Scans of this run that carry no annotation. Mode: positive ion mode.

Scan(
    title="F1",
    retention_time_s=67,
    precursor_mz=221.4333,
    mzs=np.array([109.115,111.074,122.082,133.147,163.075,178.178,179.196,181.069,189.836,191.118,193.092,200.799,203.081,203.945,205.019,205.843]),
    intensities=np.array([21,66,12,29,95,46,27,31,23,20,100,5,49,47,7,51])
)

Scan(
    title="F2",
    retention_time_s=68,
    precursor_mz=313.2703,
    mzs=np.array([173.112,184.052,197.009,201.147,225.129,226.050,227.060,228.168,230.912,239.132,241.934,242.866,252.833,253.121,254.948,257.224,258.072,267.222,268.071,269.040,288.959,294.078,294.772,295.078,295.740,295.988,296.249,296.985]),
    intensities=np.array([25,23,22,32,27,19,26,34,46,30,32,19,34,30,25,62,76,60,23,49,27,49,28,100,29,38,24,81])
)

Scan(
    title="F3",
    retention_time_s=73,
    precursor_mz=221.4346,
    mzs=np.array([111.126,118.957,152.021,161.178,163.146,165.147,166.928,176.895,177.089,179.174,180.988,183.147,202.897,203.773,204.004,204.973]),
    intensities=np.array([23,7,18,26,6,10,17,8,15,23,12,34,24,30,3,100])
)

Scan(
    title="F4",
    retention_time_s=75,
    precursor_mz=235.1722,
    mzs=np.array([106.076,119.039,133.137,139.170,146.971,148.178,157.163,159.146,160.194,162.087,174.115,175.026,184.968,188.084,189.083,191.158,192.050,193.141,198.021,199.122,203.090,204.030,206.016,207.078,216.060,216.990,218.092,233.053]),
    intensities=np.array([16,15,23,20,22,12,18,53,11,12,14,19,21,12,100,68,12,25,31,19,82,26,12,24,88,55,44,20])
)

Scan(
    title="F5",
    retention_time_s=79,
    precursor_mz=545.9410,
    mzs=np.array([179.943,216.029,218.024,219.032,244.071,246.059,246.986,310.069,356.939,376.029,402.047,413.147,426.079,427.190,428.033,429.313,473.447,474.099,479.293,498.924,507.012,512.965,519.168,526.230,526.955,527.997,529.042,532.616]),
    intensities=np.array([6,6,63,8,9,100,9,23,5,5,5,5,18,15,19,33,8,5,6,8,5,5,6,6,8,10,9,5])
)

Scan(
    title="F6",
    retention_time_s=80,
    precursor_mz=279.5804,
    mzs=np.array([141.150,153.009,164.116,167.103,177.094,179.199,180.003,182.070,188.044,191.233,219.011,220.021,222.182,225.107,231.986,233.012,234.049,236.951,248.055,250.113,252.960,257.983,259.112,260.107,261.102,262.136,263.018,270.336]),
    intensities=np.array([14,29,15,11,15,9,100,16,10,10,86,10,10,11,17,41,29,14,18,10,24,11,10,99,15,9,11,10])
)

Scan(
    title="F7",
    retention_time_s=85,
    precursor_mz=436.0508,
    mzs=np.array([201.962,203.980,217.994,233.017,245.989,247.038,250.045,260.011,272.038,273.184,273.988,274.972,308.320,316.027,316.811,317.074,318.026,319.040,319.896,334.136,335.085,335.750,335.970,336.991,337.977,338.764,366.694,417.031]),
    intensities=np.array([6,3,5,9,27,4,4,3,5,5,71,12,2,11,2,12,100,74,15,4,5,4,4,4,5,3,5,2])
)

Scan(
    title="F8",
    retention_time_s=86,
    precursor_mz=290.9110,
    mzs=np.array([117.086,134.117,155.011,163.059,172.961,174.991,188.975,190.029,191.006,191.981,192.993,194.834,200.901,216.993,217.981,225.099,226.164,230.136,240.131,246.011,254.109,255.050,262.050,271.080,272.055,272.729,273.073,274.917]),
    intensities=np.array([9,15,14,8,50,8,12,13,77,9,10,8,8,12,43,10,21,8,19,100,9,13,14,71,33,18,29,8])
)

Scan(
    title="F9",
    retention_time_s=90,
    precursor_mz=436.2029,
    mzs=np.array([175.988,201.932,203.985,230.089,233.035,246.028,247.036,249.984,260.017,271.945,273.074,273.342,273.985,274.959,315.966,317.054,317.338,318.010,319.012,319.934,335.981,337.051,339.912,367.115]),
    intensities=np.array([3,10,4,2,11,24,4,3,3,4,3,11,62,6,5,17,6,92,100,6,9,7,2,3])
)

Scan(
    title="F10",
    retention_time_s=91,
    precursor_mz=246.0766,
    mzs=np.array([120.108,122.011,124.147,125.991,131.053,132.022,143.009,144.015,144.987,159.084,172.897,175.870,177.025,177.961,178.117,179.941,189.900,203.015,212.960,217.051,218.127,219.079,219.930,226.119,227.144,227.868,229.057,233.005]),
    intensities=np.array([27,5,4,5,5,4,4,100,10,5,4,6,4,15,8,47,4,6,4,27,7,5,4,14,10,7,8,9])
)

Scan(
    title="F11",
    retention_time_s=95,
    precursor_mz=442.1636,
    mzs=np.array([218.040,246.049,247.048,291.075,307.821,308.180,308.970,323.051,324.067,325.073,326.027,326.997,354.929,368.020,381.047,386.938,422.977,424.037]),
    intensities=np.array([6,34,6,6,2,3,3,5,4,20,100,15,3,3,2,3,2,3])
)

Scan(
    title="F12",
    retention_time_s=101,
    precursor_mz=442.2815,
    mzs=np.array([246.044,261.009,263.065,271.126,289.890,290.842,291.055,308.366,325.099,325.980,327.097,338.118,355.013,358.116,367.025,367.905,380.975,383.926,387.041,394.992,402.263,405.314,413.411,414.108,415.060,422.517,423.055,424.042]),
    intensities=np.array([36,16,14,11,13,12,13,12,51,100,15,18,25,11,18,19,16,14,38,22,11,12,12,35,17,16,34,19])
)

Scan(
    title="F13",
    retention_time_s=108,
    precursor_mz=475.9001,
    mzs=np.array([197.834,220.985,295.222,296.123,297.027,297.986,309.961,323.934,324.970,401.096,411.223,411.960,412.890,413.937,415.988,416.955,417.981,429.871,430.929,438.871,441.019,444.118,446.032,455.676,455.992,456.966,458.077,459.015]),
    intensities=np.array([8,10,8,9,10,12,8,20,35,9,11,9,32,20,12,10,11,9,18,8,21,16,8,10,100,83,25,19])
)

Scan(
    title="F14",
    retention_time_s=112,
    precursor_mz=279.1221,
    mzs=np.array([119.139,121.084,136.110,137.141,138.035,147.078,149.067,153.069,161.022,167.987,180.029,181.998,182.899,194.959,202.110,218.067,219.056,230.076,233.955,240.990,245.109,251.931,257.086,257.911,259.115,260.991,263.951,275.960]),
    intensities=np.array([7,7,6,14,7,9,22,21,9,8,100,21,7,7,8,7,22,11,10,7,12,17,9,12,7,14,12,9])
)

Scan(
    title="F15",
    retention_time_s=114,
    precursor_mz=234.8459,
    mzs=np.array([105.145,119.005,131.125,133.102,142.145,143.024,152.106,155.053,157.139,159.153,161.145,170.022,173.077,175.145,178.966,179.158,185.016,189.102,193.149,198.155,203.157,204.897,207.135,208.928,216.101,217.126,217.998,223.990]),
    intensities=np.array([13,20,16,46,14,17,30,30,45,100,47,18,12,91,18,12,16,26,40,17,38,17,17,15,22,66,15,12])
)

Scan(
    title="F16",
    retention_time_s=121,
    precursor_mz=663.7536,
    mzs=np.array([470.032,482.019,483.948,484.114,485.000,485.918,486.895,487.046,495.187,551.277,552.245,553.194,573.585,575.870,577.812,582.928,607.280,608.293,608.887,609.374,617.749,626.825,629.100,644.750,644.990,646.727,650.772,654.743]),
    intensities=np.array([7,17,18,6,17,10,22,6,14,51,24,6,7,7,7,8,100,33,6,11,6,9,9,7,6,19,6,6])
)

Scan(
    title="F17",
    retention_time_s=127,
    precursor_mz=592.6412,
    mzs=np.array([377.940,392.995,393.949,394.927,395.979,411.982,412.990,413.987,432.039,432.359,432.680,433.006,433.439,433.979,435.419,436.465,453.514,454.015,454.336,454.537,454.837,455.879,456.179,475.178,475.678,476.335,476.763,477.088]),
    intensities=np.array([24,8,10,100,36,49,69,30,16,14,15,16,11,16,7,8,11,15,8,12,13,12,7,8,39,7,24,8])
)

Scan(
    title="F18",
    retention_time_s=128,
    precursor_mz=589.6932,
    mzs=np.array([391.944,392.932,393.932,394.923,409.007,409.981,410.989,411.945,412.973,428.885,431.037,431.727,432.298,432.996,434.837,436.764,451.923,453.079,453.530,453.840,454.121,454.665,472.895,473.282,473.929,474.300,475.215,569.895]),
    intensities=np.array([14,76,51,20,39,88,100,80,65,14,27,18,31,24,16,14,17,14,22,12,19,32,16,37,13,21,28,18])
)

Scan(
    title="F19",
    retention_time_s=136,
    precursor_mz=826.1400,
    mzs=np.array([448.891,464.894,465.918,466.879,467.812,498.201,517.147,583.878,584.846,600.876,601.879,602.883,609.819,610.799,625.832,626.857,627.826,628.804,643.887,644.879,645.311,645.862,646.433,646.813,647.822,735.338,735.812,749.393]),
    intensities=np.array([14,4,4,6,12,3,3,12,5,3,12,10,11,6,7,6,42,15,11,30,4,89,5,100,6,3,3,4])
)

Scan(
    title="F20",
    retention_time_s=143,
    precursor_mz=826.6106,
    mzs=np.array([448.846,449.817,466.878,467.807,468.890,469.327,583.748,601.771,602.840,609.798,610.748,627.826,628.775,644.812,645.801,646.325,646.807,647.820,648.732,667.021,667.538,695.925,735.237,735.735,749.320,766.586,806.829,808.677]),
    intensities=np.array([8,4,3,5,5,3,3,5,8,7,2,20,4,14,56,3,100,3,7,5,3,3,3,3,3,2,3,3])
)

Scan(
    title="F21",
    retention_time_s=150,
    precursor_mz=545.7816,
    mzs=np.array([332.075,335.023,336.920,341.366,364.001,364.894,365.207,365.989,367.010,368.358,377.022,385.979,412.949,414.081,415.068,416.991,457.515,471.050,472.141,487.008,500.074,509.916,514.239,525.084,525.991,526.957,527.952,529.132]),
    intensities=np.array([5,3,4,2,16,5,4,100,17,3,2,5,4,3,3,3,3,5,4,5,3,3,4,5,11,9,9,5])
)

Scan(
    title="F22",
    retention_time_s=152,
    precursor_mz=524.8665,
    mzs=np.array([234.001,316.938,323.116,335.108,338.109,345.961,346.972,363.958,364.997,366.020,366.971,377.946,382.001,394.078,395.975,398.982,411.839,427.007,433.796,437.147,461.954,482.157,488.001,494.985,500.901,504.995,505.874,507.005]),
    intensities=np.array([15,17,14,20,15,32,21,31,18,100,26,14,14,40,22,27,15,19,14,19,18,13,32,17,30,14,27,31])
)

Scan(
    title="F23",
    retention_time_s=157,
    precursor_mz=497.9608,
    mzs=np.array([224.034,332.085,334.140,335.076,336.129,337.103,352.272,365.916,382.039,402.928,407.141,411.920,431.416,434.988,435.878,452.051,453.037,454.069,455.848,463.897,465.897,469.188,469.910,471.156,471.877,478.894,479.864,481.411]),
    intensities=np.array([17,17,100,63,46,13,15,30,24,17,13,13,24,21,15,16,13,13,20,14,12,39,18,53,20,26,18,15])
)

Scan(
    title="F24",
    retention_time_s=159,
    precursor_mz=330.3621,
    mzs=np.array([134.078,135.040,137.074,152.077,153.162,162.024,165.022,175.065,179.112,186.959,208.109,214.962,217.997,236.115,257.209,266.992,283.003,285.014,290.990,293.211,294.961,300.900,306.866,309.306,311.077,312.075,313.220,314.092]),
    intensities=np.array([33,9,14,100,7,7,8,13,11,11,13,8,23,10,7,11,10,13,10,11,16,12,15,13,16,66,88,10])
)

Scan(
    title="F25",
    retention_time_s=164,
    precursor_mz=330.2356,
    mzs=np.array([121.124,134.086,135.063,152.080,153.091,175.165,192.116,216.875,218.045,219.125,241.040,266.284,283.055,284.180,286.074,286.897,287.963,290.081,302.009,310.942,311.174,312.063,313.227,316.022,318.083,318.772,319.081,327.058]),
    intensities=np.array([8,20,17,87,5,7,5,7,19,6,6,8,4,5,7,6,5,6,9,10,5,100,79,4,15,5,9,7])
)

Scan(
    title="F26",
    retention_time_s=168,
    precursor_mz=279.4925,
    mzs=np.array([107.053,120.140,125.043,137.989,147.083,148.096,152.055,153.071,171.116,180.069,182.075,219.008,220.034,221.022,230.166,232.947,234.084,236.867,238.037,245.776,248.116,250.001,252.082,259.982,261.060,261.232,262.039,263.037]),
    intensities=np.array([3,7,4,5,100,15,3,11,2,76,6,15,18,8,7,4,3,4,8,3,5,4,7,11,7,3,8,4])
)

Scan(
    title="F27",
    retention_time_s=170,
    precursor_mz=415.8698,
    mzs=np.array([172.113,181.053,208.147,219.003,228.024,245.106,246.131,252.959,269.092,298.011,322.974,326.086,352.108,367.975,368.943,370.010,370.840,377.864,380.835,386.047,387.010,388.055,389.093,396.026,397.102,397.310,398.006,399.172]),
    intensities=np.array([11,9,11,9,59,100,31,10,14,14,10,11,13,46,30,19,9,9,10,56,29,18,11,13,38,10,16,11])
)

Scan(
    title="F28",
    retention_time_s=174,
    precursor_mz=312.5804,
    mzs=np.array([117.064,145.069,146.048,149.110,160.022,162.088,175.004,177.061,178.102,188.010,189.048,191.026,228.173,270.071,292.962,293.953,295.062,295.367,308.085]),
    intensities=np.array([4,80,12,2,2,4,5,100,9,78,7,2,2,2,6,2,7,2,2])
)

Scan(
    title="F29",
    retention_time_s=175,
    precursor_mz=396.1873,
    mzs=np.array([350.996,367.079,368.010,369.011,370.014,377.000,377.944,378.937]),
    intensities=np.array([11,5,100,44,8,3,13,8])
)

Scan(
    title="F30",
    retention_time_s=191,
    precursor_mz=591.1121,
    mzs=np.array([322.866,333.980,339.362,341.272,394.922,410.064,410.844,412.014,412.949,413.878,461.866,482.025,507.556,510.972,515.973,526.460,530.883,531.667,543.961,555.063,561.066,571.944,572.837,573.163,574.007,574.967,580.888,581.369]),
    intensities=np.array([27,29,31,39,41,38,34,39,38,58,31,37,30,57,33,39,30,36,35,25,25,49,46,66,100,72,25,28])
)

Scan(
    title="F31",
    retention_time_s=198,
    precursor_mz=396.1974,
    mzs=np.array([215.116,254.955,259.106,269.184,274.112,282.283,297.061,298.056,307.064,333.080,339.100,346.024,349.077,349.982,350.964,361.102,367.037,368.005,369.016,374.015,374.423,376.048,377.024,377.152,377.969,378.992,379.317,380.040]),
    intensities=np.array([9,7,11,12,10,16,12,17,7,7,8,7,11,21,15,13,14,100,68,10,7,12,33,8,26,44,18,20])
)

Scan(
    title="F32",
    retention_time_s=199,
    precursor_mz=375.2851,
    mzs=np.array([143.073,152.967,154.952,157.978,158.932,169.986,170.975,172.078,187.951,188.984,203.018,205.025,206.986,211.012,259.953,278.033,298.029,299.009,300.028,301.035,302.983,327.997,328.983,346.144,347.015,348.011,357.015,358.005]),
    intensities=np.array([8,22,9,12,13,22,56,10,10,7,8,8,26,11,16,7,16,8,40,21,54,15,10,8,100,95,13,10])
)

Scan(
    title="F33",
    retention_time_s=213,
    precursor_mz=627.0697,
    mzs=np.array([373.151,379.961,385.998,418.041,418.989,430.928,439.977,445.971,459.879,460.986,461.965,462.898,463.885,466.910,485.967,527.907,536.918,539.959,543.353,552.116,583.027,585.924,607.954,608.884,609.199,609.794,610.072,611.085]),
    intensities=np.array([29,21,24,18,18,21,25,26,48,70,62,25,28,18,23,25,20,19,22,18,36,29,100,56,21,33,44,32])
)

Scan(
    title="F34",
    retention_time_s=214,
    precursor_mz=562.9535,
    mzs=np.array([333.174,352.071,352.967,368.041,374.998,394.995,396.028,396.968,398.021,401.942,404.045,433.955,450.984,458.335,479.414,488.041,500.744,515.961,517.105,517.523,527.897,542.304,543.128,544.011,545.038,546.009,552.397,554.047]),
    intensities=np.array([20,34,17,16,65,22,54,36,37,16,31,19,18,25,20,21,26,22,24,19,16,16,34,69,100,64,25,18])
)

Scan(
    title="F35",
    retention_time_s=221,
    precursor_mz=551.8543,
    mzs=np.array([244.079,293.993,341.991,353.978,361.051,390.302,404.066,404.987,408.167,423.091,489.997,490.781,492.975,500.973,502.016,503.075,503.984,506.190,507.072,507.908,518.975,522.084,532.024,532.643,532.996,534.128,535.048,536.071]),
    intensities=np.array([28,15,28,13,14,22,14,13,13,13,17,15,21,81,18,22,33,20,21,16,17,15,100,15,69,69,42,14])
)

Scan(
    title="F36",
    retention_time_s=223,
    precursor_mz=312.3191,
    mzs=np.array([117.159,145.063,145.997,166.071,175.048,177.013,178.048,188.038,189.034,206.091,213.084,235.022,248.099,265.160,266.991,268.081,275.916,282.921,283.208,287.834,291.951,292.958,294.047,295.050]),
    intensities=np.array([6,91,6,2,6,100,11,88,8,3,2,2,2,2,3,2,3,3,2,2,5,7,14,8])
)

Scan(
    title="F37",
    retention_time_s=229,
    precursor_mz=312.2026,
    mzs=np.array([145.057,155.116,177.077,177.946,188.011,215.242,225.092,228.084,239.192,241.960,243.102,251.085,265.241,266.064,267.132,267.986,269.151,276.304,279.148,283.025,284.066,292.929,293.108,293.992,295.006,295.310,296.059,296.988]),
    intensities=np.array([79,20,100,21,100,17,25,28,20,14,32,16,13,13,24,48,15,14,18,12,21,23,17,24,86,17,15,19])
)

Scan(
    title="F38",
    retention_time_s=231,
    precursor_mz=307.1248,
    mzs=np.array([114.153,157.028,163.038,169.084,173.984,177.113,190.107,229.053,233.869,235.929,247.190,259.121,260.000,261.084,261.971,264.016,269.793,277.965,278.207,280.020,280.803,282.913,287.174,288.110,288.988,290.060,290.896,292.014]),
    intensities=np.array([12,10,20,11,11,22,12,10,11,13,14,12,16,21,11,17,15,12,26,12,11,10,24,34,50,100,12,16])
)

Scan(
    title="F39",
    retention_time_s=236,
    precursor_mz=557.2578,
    mzs=np.array([226.114,227.044,242.173,244.126,262.975,296.010,340.142,357.201,358.093,394.115,395.100,396.020,427.100,430.017,431.005,441.992,442.219,443.286,444.205,454.000,457.036,473.398,511.975,538.080,539.073,539.997,540.194,541.058]),
    intensities=np.array([41,17,24,62,81,14,29,100,15,38,13,14,17,18,21,14,20,16,27,16,15,14,15,31,56,33,21,15])
)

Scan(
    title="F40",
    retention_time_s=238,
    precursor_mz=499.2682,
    mzs=np.array([306.021,334.215,335.160,336.173,338.118,375.045,385.967,396.117,397.062,408.975,410.049,436.127,437.108,438.051,438.966,440.973,442.029,451.892,452.967,454.044,455.981,468.063,472.194,473.168,480.096,481.035,482.091,483.060]),
    intensities=np.array([13,13,14,41,55,15,13,34,17,100,25,21,36,41,17,13,30,21,26,27,14,19,20,15,64,83,57,54])
)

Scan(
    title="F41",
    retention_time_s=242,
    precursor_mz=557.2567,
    mzs=np.array([201.075,226.069,229.960,318.082,331.265,350.071,357.147,399.431,423.260,430.971,436.002,442.244,466.041,475.045,494.016,496.098,502.850,511.011,514.021,520.049,521.136,528.088,529.928,537.996,539.120,539.992,540.984,547.887]),
    intensities=np.array([17,13,11,14,11,16,12,12,13,14,11,10,16,11,19,19,20,14,15,18,23,11,12,93,100,63,90,17])
)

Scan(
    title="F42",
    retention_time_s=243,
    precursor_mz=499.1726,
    mzs=np.array([335.114,336.091,337.174,347.176,356.167,374.964,408.893,412.182,423.003,426.052,427.032,436.069,437.942,439.032,441.232,441.988,451.981,454.015,466.042,471.041,471.951,472.977,473.353,476.750,480.033,481.053,482.021,482.983]),
    intensities=np.array([19,42,19,24,20,29,18,21,18,32,18,32,33,21,19,29,23,30,20,24,41,21,19,19,69,100,72,42])
)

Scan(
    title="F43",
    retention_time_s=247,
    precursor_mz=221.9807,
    mzs=np.array([104.134,111.029,111.991,119.088,151.091,153.084,156.990,163.124,165.032,166.115,173.990,175.179,176.077,178.111,181.145,185.084,187.948,190.004,191.108,192.026,192.991,193.926,195.173,201.998,203.980,205.032]),
    intensities=np.array([6,57,52,31,10,7,13,23,18,10,10,6,25,33,8,14,13,43,8,100,22,4,3,6,36,23])
)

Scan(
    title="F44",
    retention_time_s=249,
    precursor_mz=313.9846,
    mzs=np.array([145.064,177.055,178.050,188.054]),
    intensities=np.array([13,100,13,4])
)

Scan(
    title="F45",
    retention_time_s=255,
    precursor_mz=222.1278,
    mzs=np.array([111.087,119.020,137.052,146.115,149.113,150.990,161.084,162.084,163.044,164.990,176.049,177.038,177.991,178.225,179.011,181.085,189.959,191.022,192.240,203.114,203.842,204.042,205.088,208.893]),
    intensities=np.array([100,11,14,19,11,43,14,64,2,17,5,29,31,10,3,49,46,92,34,10,61,4,31,6])
)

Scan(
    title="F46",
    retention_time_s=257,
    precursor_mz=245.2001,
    mzs=np.array([120.081,144.116,172.170,172.966,173.928,177.053,183.991,186.022,189.122,190.967,200.076,201.006,204.046,209.084,216.035,217.073,218.001,226.201,227.024,229.013,229.280,232.015]),
    intensities=np.array([100,6,11,22,4,5,6,10,16,6,10,4,14,7,4,74,13,34,48,8,6,12])
)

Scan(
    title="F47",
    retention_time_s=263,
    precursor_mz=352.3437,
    mzs=np.array([166.016,177.983,189.794,191.032,191.974,215.056,215.974,216.985,220.026,233.987,234.989,235.952,236.248,236.814,237.090,249.731,261.948,293.943,296.003,296.931,307.995,309.041,322.013,324.039,325.041,332.993,333.935,335.142]),
    intensities=np.array([16,14,12,41,78,18,43,27,16,26,88,38,14,15,23,17,31,13,58,14,14,13,100,64,43,16,16,17])
)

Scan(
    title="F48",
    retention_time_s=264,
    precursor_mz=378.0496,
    mzs=np.array([162.990,172.038,191.034,216.002,218.057,232.930,235.053,247.891,249.960,278.059,289.023,305.050,318.122,320.979,322.105,332.120,333.024,334.059,335.052,343.022,347.041,350.100,351.078,358.067,358.994,359.169,360.058,361.026]),
    intensities=np.array([3,11,4,10,5,9,6,5,12,6,5,7,4,4,4,11,6,100,23,4,3,32,5,12,9,7,6,6])
)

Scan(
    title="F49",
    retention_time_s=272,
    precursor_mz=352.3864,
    mzs=np.array([136.001,176.885,182.084,189.068,190.974,191.949,233.892,234.108,235.009,241.115,245.116,278.001,280.040,284.028,292.058,306.994,307.961,308.912,309.926,322.034,322.952,324.001,325.074,333.096,334.007,335.125,336.021,339.022]),
    intensities=np.array([13,12,15,10,8,30,28,28,16,9,10,9,19,9,14,15,19,10,14,24,10,100,51,38,49,36,15,11])
)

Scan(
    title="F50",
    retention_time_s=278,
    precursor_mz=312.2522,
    mzs=np.array([107.131,115.087,117.146,121.057,137.083,143.057,145.084,146.109,160.082,162.077,175.084,176.054,177.037,178.050,188.051,189.048,192.052,203.020,218.028,219.042,235.003,267.053,268.034,269.114,293.080,294.027,295.094,297.050]),
    intensities=np.array([5,3,10,6,5,8,72,7,3,10,5,6,100,10,32,3,7,3,16,3,3,5,5,6,2,3,11,5])
)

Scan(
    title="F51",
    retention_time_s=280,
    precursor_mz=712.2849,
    mzs=np.array([312.087,313.119,366.107,367.062,384.189,399.021,400.009,401.089,401.961,514.091,543.023,556.932,588.098,650.016,663.097,664.132,666.065,666.911,675.068,676.041,677.053,679.068,682.033,692.156,693.118,694.100,695.093,703.495]),
    intensities=np.array([86,25,42,46,32,29,46,53,100,29,37,28,27,32,28,23,27,34,24,30,29,26,30,42,51,83,62,27])
)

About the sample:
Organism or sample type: Fungi
Instrument: amaZon X
Preparation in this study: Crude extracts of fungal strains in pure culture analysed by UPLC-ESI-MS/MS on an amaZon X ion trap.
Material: crude extract of pure fungal culture
Setting: root endosphere isolate
Method: UPLC-ESI-MS/MS, amaZon X
Study: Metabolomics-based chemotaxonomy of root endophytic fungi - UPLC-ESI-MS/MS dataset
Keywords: Endophytes, Fungi
Accession: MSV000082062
